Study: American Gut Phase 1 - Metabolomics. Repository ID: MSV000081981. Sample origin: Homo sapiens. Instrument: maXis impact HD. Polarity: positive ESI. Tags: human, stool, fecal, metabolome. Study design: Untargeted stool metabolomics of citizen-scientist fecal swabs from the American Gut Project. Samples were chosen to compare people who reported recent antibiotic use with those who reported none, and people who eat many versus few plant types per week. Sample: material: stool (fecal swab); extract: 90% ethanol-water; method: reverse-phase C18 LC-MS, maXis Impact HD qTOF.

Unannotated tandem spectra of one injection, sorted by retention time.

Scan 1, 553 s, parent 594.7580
s [>33%]: 117.093	233.171	244.171	310.313
m [8-33%]: 85.102	87.047	157.109	178.109	186.125	227.196	236.152	236.931	252.198	302.214	309.330	327.335	331.231	338.334	515.021	541.377	577.505	582.903
w [<8%]: 81.029	89.058	213.088	265.173	291.220	332.210

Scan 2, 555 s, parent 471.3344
s [>33%]: 471.329
m [8-33%]: 251.050
w [<8%]: 98.987	125.136	139.142	147.116	148.935	167.039	205.109	249.081	255.229	399.241	419.244	424.742	427.302	429.169	451.518	453.187	463.789	469.219	469.477

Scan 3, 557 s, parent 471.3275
s [>33%]: 471.326
m [8-33%]: 85.103	355.263	402.953	413.159	468.336
w [<8%]: 98.986	153.164	199.169	225.043	255.168	283.155	284.820	334.035	337.152	355.232	377.029	468.412	469.162	469.204	469.337

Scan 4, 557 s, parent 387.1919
s [>33%]: 341.189	385.255
m [8-33%]: 90.060	98.921	123.118	167.059	209.191	269.142	302.843	329.160	382.008	385.216

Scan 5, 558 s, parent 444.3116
s [>33%]: 299.163	399.247
m [8-33%]: 145.123	153.168	191.185	199.075	264.275	301.688	329.900	341.195	385.321	400.254	427.361
w [<8%]: 309.070	359.015	400.197	441.440

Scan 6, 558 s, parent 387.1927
s [>33%]: 385.242	385.291
m [8-33%]: 157.140	231.085	254.970	283.028	296.331	339.348	341.191	384.829

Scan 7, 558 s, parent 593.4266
s [>33%]: 117.092	175.134	310.311
m [8-33%]: 81.031	101.059	101.095	135.107	137.105	190.908	207.071	233.176	244.164	260.183	291.214	309.324	349.262	369.250	422.237	572.488	591.359
w [<8%]: 179.112	186.124	218.128	229.010	311.290	331.235	487.344	590.068

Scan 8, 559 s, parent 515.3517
s [>33%]: 227.204	515.356
m [8-33%]: 228.202	283.270
w [<8%]: 116.112	133.100	165.166	176.961	191.044	209.141	232.165	257.265	267.180	311.302	327.203	338.038	344.970	347.179	380.851	411.274	421.221	427.269	435.357	469.315	512.361	512.507	513.333	513.464

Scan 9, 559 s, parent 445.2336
s [>33%]: 299.163	399.247	443.305	443.338
m [8-33%]: 137.138	141.837	145.905	177.115	199.072	200.077	221.056	285.823	321.251	330.077	342.207	360.026	399.401	400.261	401.223
w [<8%]: 261.259

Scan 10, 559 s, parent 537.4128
s [>33%]: 282.278	537.417
w [<8%]: 98.988	133.085	177.106	181.906	181.952	207.208	247.124	257.268	261.162	264.269	275.099	281.296	283.271	285.009	298.241	299.306	309.101	322.727	327.208	355.067	367.110	372.173	405.714	523.365	534.365	535.524

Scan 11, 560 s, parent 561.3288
s [>33%]: 282.280	310.311	559.379	561.327
m [8-33%]: 124.086	299.304	309.324	311.316	559.521
w [<8%]: 126.133	143.816	164.112	173.144	175.132	194.024	218.903	219.163	281.298	281.947	302.065	309.301	310.708	327.338	457.168	479.345	509.342	515.324	516.325

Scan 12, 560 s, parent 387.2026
s [>33%]: 385.253	387.200
m [8-33%]: 339.344	341.190
w [<8%]: 184.898	206.198	209.018	299.041	301.249	303.303	316.049	317.092	342.192	351.874	356.262	367.684	371.235	385.138	385.296	385.374

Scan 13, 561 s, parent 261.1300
s [>33%]: 261.132
m [8-33%]: 235.083
w [<8%]: 125.025	205.076	217.076	224.922	232.783	233.233	235.058	243.060	243.142	245.114

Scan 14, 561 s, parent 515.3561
s [>33%]: 515.358
m [8-33%]: 101.102	186.123	227.191	239.147	512.396	513.381	513.514
w [<8%]: 115.075	153.090	223.092	226.088	228.197	229.196	256.255	283.259	285.173	295.295	308.848	365.217	391.749	397.158	472.325	473.741	496.374	512.446	512.504	512.809

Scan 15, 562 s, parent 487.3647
s [>33%]: 150.928	199.074	227.200	228.202	235.095	256.124	337.203	400.250	400.283	403.258	431.758	448.372	471.336	484.365	485.335

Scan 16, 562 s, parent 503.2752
s [>33%]: 503.282
m [8-33%]: 122.068	133.088	457.275	501.318	501.362
w [<8%]: 88.039	167.046	197.115	251.963	262.821	291.216	350.157	358.194	396.028	421.273	458.268	487.182	489.314

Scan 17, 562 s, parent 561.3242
s [>33%]: 124.088	282.281	310.311	559.383	561.325
m [8-33%]: 166.099	241.215	281.292	309.327	327.340	515.316
w [<8%]: 87.046	90.980	115.075	117.093	121.105	125.092	127.088	171.139	175.125	224.210	225.064	283.226	283.281	421.238	531.770	559.470	559.512

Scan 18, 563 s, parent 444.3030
s [>33%]: 399.249	400.255
m [8-33%]: 101.096	199.073	299.161	300.171	300.703	357.186	357.270	444.300
w [<8%]: 83.087	133.062	147.116	175.128	225.039	255.051	257.814	273.165	283.146	302.283	313.201	341.190	390.095	395.219	401.225	401.259	427.375	442.383

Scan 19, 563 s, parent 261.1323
s [>33%]: 261.130
m [8-33%]: 219.092	235.087
w [<8%]: 81.069	129.069	132.045	162.951	234.082	236.068	243.877	246.076

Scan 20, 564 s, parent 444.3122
s [>33%]: 299.160	399.251
m [8-33%]: 87.048	105.070	143.011	153.098	199.077	217.086	291.068	360.037	398.151	400.264	401.216
w [<8%]: 146.108	284.182	300.171	329.972	354.241	357.180	361.179	390.279	398.966	402.388	424.409	442.315

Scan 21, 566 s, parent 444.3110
s [>33%]: 399.249
m [8-33%]: 101.097	199.074	299.155	400.256
w [<8%]: 80.950	101.058	107.969	117.083	143.009	145.120	171.008	193.162	204.186	211.115	215.134	227.070	233.160	275.881	280.978	309.231	341.225	399.178	401.259	409.231	441.292	441.320	441.368

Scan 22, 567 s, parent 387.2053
s [>33%]: 341.192	385.260	385.294
m [8-33%]: 81.069	118.098	123.113	131.072	243.129	278.190	320.836	343.117	367.226	385.341

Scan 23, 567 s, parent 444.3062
s [>33%]: 399.249
m [8-33%]: 199.072	299.162	400.251
w [<8%]: 83.088	101.097	107.968	133.978	145.126	178.075	189.051	230.224	280.129	281.099	291.217	300.183	301.066	332.213	343.200	347.162	398.171	399.392	401.264	413.023	427.351	429.237	430.080	441.437

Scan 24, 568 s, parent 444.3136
s [>33%]: 299.159	399.250
m [8-33%]: 199.074	400.254
w [<8%]: 107.969	117.071	118.083	120.091	142.991	145.122	171.101	209.015	217.077	243.096	259.120	273.184	287.836	300.158	311.294	324.331	353.227	381.224	381.306	399.445	401.257	405.311	413.356	417.037

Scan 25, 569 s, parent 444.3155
s [>33%]: 399.253	400.255
m [8-33%]: 101.096	145.127	199.075	299.163	300.166
w [<8%]: 102.100	137.093	164.904	169.123	191.898	200.078	201.081	269.085	279.114	299.120	300.000	321.162	360.986	401.144	401.231	401.263	425.329	441.249

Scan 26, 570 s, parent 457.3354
s [>33%]: 161.102	190.895	197.072	208.913	291.831	313.141	343.060	411.268	414.940	415.235	437.415	447.310	455.349

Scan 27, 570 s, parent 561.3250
s [>33%]: 124.086	282.283	310.311	559.383	561.326
m [8-33%]: 166.098	299.300	395.403	411.277	479.879	546.542	558.390	559.171	559.519
w [<8%]: 95.947	165.115	241.183	309.285	333.104	402.132	421.218	478.736	491.026	491.788	497.795	499.104	515.326	557.843

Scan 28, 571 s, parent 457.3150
s [>33%]: 101.097	112.154	115.078	123.115	147.079	175.037	175.143	178.883	190.906	269.090	289.149	331.147	371.185	412.268	414.075	414.221	418.981	431.132	455.150	455.325
m [8-33%]: 137.133	239.045	399.251	401.397	411.272

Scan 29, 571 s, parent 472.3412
s [>33%]: 98.986	285.131	453.219	472.345
m [8-33%]: 116.987	191.030	200.239	267.172	297.149	353.233	399.250	419.229	424.335	438.283	469.323

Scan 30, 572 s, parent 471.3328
s [>33%]: 471.331
m [8-33%]: 133.082	161.066	469.316
w [<8%]: 87.046	129.071	289.836	300.181	383.930	400.251	401.278	415.193	453.365	456.317	469.389

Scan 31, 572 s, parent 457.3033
s [>33%]: 80.948	115.077	119.076	151.150	170.110	185.136	227.978	288.065	357.365	370.981	379.363	411.234	432.161	441.288	441.350	454.373	454.970	455.280	455.329	455.506

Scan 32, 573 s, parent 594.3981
s [>33%]: 111.080	175.135	207.125	214.184	309.326	310.319	311.297	327.340	421.235	423.233	462.803	479.306	513.555	591.380	591.411	591.479	592.371
m [8-33%]: 101.050	247.164	249.073	283.265	334.189	535.276	559.302	580.446	591.607	592.413	592.604

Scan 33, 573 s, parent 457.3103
s [>33%]: 90.068	112.129	115.077	118.094	128.063	179.179	190.902	200.143	241.220	245.130	291.007	319.149	353.228	355.278	376.211	454.267
m [8-33%]: 299.157

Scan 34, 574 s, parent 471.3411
s [>33%]: 89.059	135.122	241.155	283.174	299.164	301.281	307.085	415.972	419.284	468.359	468.500	469.311	469.347	469.403
m [8-33%]: 167.185	167.988	453.361

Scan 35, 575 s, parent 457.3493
s [>33%]: 457.344
m [8-33%]: 115.075	253.252
w [<8%]: 80.948	190.901	212.092	223.113	233.080	233.174	251.047	263.830	277.217	289.834	325.219	351.193	411.070	411.279	423.355	436.425	440.345	443.254	455.169	455.201	455.327

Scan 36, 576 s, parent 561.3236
s [>33%]: 559.380	561.322
m [8-33%]: 124.085	282.284	310.315	421.240
w [<8%]: 115.079	117.052	159.837	164.130	165.091	166.096	209.112	222.037	249.105	332.150	380.189	401.256	401.759	425.237	461.138	510.335	515.326	527.468	554.751	559.138	559.509	559.797

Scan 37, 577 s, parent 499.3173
s [>33%]: 101.072
m [8-33%]: 87.047	399.251	400.248	431.967	457.284	457.339	496.325	497.253	497.335	499.323
w [<8%]: 102.125	143.015	195.010	199.077	202.917	203.129	227.195	258.944	271.153	300.176	302.100	351.815	357.145	381.290	397.086	436.076	497.195

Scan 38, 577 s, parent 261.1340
s [>33%]: 261.131
m [8-33%]: 206.094	235.089
w [<8%]: 90.981	121.064	132.050	134.107	190.065	219.088	236.094	245.017

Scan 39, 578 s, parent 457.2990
s [>33%]: 115.078	119.088	145.049	159.118	217.006	243.233	254.980	266.140	289.134	297.314	350.138	358.169	390.964	391.313	393.206	399.243	409.158	412.271	431.991	434.984	438.384	454.324	455.332

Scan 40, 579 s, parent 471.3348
s [>33%]: 471.330
m [8-33%]: 301.166	400.251	469.236	469.335	469.440
w [<8%]: 90.970	115.073	133.081	193.109	195.137	231.262	245.120	283.264	353.191	370.942	394.304	427.268	449.862	468.210	468.970	468.998	469.384

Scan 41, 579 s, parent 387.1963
s [>33%]: 387.201
m [8-33%]: 385.257	385.289
w [<8%]: 80.948	87.045	105.073	124.078	162.885	184.884	190.164	221.216	226.056	301.120	331.387	341.194	367.235	385.142	385.189

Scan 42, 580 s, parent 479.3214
s [>33%]: 98.983	421.242	479.319
m [8-33%]: 124.940	267.168	477.320
w [<8%]: 99.036	100.989	116.994	145.083	242.186	244.230	248.079	268.185	289.122	310.107	311.109	343.186	388.186	397.317	419.231	435.325	436.352	443.410	465.380	476.321	477.233	477.375

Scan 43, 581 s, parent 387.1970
s [>33%]: 387.198
m [8-33%]: 341.193	385.256	385.283
w [<8%]: 101.096	188.907	190.908	216.977	231.099	329.161	342.209	370.177	370.956	384.282	385.417

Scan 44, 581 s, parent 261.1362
s [>33%]: 123.033	123.937	165.074	194.935	206.080	219.089	229.123	235.084	235.107	251.906	253.912

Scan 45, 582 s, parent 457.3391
s [>33%]: 457.342
m [8-33%]: 80.948	115.076	401.309	455.328	455.432
w [<8%]: 109.103	116.080	138.978	145.017	151.102	158.948	211.976	315.182	316.183	355.289	382.335	396.746	397.198	413.217

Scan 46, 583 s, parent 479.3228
s [>33%]: 479.325
m [8-33%]: 98.985	124.938	283.182	309.241	321.140	421.155	421.237	465.376	477.299	477.344
w [<8%]: 124.088	151.096	209.065	239.116	265.082	269.167	299.239	300.150	301.147	311.136	399.243	419.133	436.379	439.848	469.015	473.203	476.366

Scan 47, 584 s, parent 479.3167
s [>33%]: 98.985	421.228
m [8-33%]: 80.948	90.975	117.001	124.940	215.123	217.124	227.202	229.124	267.173	268.183	309.253	311.114	321.146	361.120	391.214	422.237	423.249	435.376	436.379	438.302	459.180	476.333	477.286	477.412

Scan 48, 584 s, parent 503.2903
s [>33%]: 102.076	400.254	457.274	501.343	501.373	501.416
m [8-33%]: 84.080	101.074	102.116	111.998	142.941	172.138	236.066	265.810	279.175	341.188	356.287	399.244	420.986	421.219	443.793	447.130	456.192	457.204	459.286	460.967	465.025	501.296

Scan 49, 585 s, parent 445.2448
s [>33%]: 299.161	399.249	443.333	445.244
m [8-33%]: 98.983	199.078	400.254
w [<8%]: 79.054	101.099	102.099	107.964	143.014	158.024	180.109	210.057	225.777	227.018	260.861	300.164	320.972	343.193	378.232	400.195	401.219	401.261	404.951	442.387	443.199

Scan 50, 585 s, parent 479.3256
s [>33%]: 98.983	479.323
m [8-33%]: 177.111	243.943	267.170	323.837	421.230	422.235	465.385	476.313
w [<8%]: 122.103	124.936	141.071	156.137	163.056	172.986	205.103	221.048	280.203	299.972	311.141	321.147	363.156	413.381	436.381	436.981	463.057	477.224

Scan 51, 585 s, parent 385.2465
s [>33%]: 139.118	148.122	173.056	216.928	295.180	301.179	309.169	338.328	341.193	383.200	383.273	383.304
m [8-33%]: 123.955	262.171	283.154	322.130	339.351	370.358
